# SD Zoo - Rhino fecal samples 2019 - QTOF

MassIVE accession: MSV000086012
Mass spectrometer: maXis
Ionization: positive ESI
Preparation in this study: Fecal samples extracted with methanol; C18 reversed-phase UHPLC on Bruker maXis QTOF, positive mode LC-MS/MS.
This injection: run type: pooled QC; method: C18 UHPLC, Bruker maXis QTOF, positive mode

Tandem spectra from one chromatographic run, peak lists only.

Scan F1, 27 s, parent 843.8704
Masse 528.8639, Int. 64; Masse 602.9128, Int. 190; Masse 840.8637, Int. 75; Masse 841.8542, Int. 53; Masse 843.8732, Int. 999

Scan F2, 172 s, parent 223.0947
Masse 84.9601, Int. 70; Masse 95.0609, Int. 90; Masse 96.0695, Int. 331; Masse 109.0754, Int. 183; Masse 135.0450, Int. 52; Masse 136.0947, Int. 50; Masse 179.1545, Int. 202; Masse 207.1491, Int. 999; Masse 208.1521, Int. 103

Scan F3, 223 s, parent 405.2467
Masse 131.0025, Int. 36; Masse 233.0752, Int. 114; Masse 234.0807, Int. 69; Masse 267.0514, Int. 37; Masse 405.2456, Int. 999

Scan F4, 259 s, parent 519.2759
Masse 272.9400, Int. 54; Masse 293.1304, Int. 51; Masse 519.2783, Int. 999

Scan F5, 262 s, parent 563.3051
Masse 281.0667, Int. 33; Masse 563.3040, Int. 999

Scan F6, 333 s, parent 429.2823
Masse 123.0429, Int. 28; Masse 157.0185, Int. 26; Masse 387.2385, Int. 111; Masse 429.2844, Int. 999

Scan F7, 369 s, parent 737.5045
Masse 737.3895, Int. 33; Masse 737.5028, Int. 999

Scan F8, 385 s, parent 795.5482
Masse 794.5433, Int. 27; Masse 795.4248, Int. 34; Masse 795.5478, Int. 999

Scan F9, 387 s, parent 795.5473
Masse 795.5447, Int. 999

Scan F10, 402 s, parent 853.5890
Masse 135.0764, Int. 23; Masse 421.2322, Int. 49; Masse 455.2199, Int. 27; Masse 853.5883, Int. 999

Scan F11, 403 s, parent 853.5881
Masse 181.0888, Int. 23; Masse 421.2324, Int. 49; Masse 437.2170, Int. 22; Masse 853.5916, Int. 999

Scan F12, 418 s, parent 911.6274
Masse 441.2274, Int. 34; Masse 911.6324, Int. 999
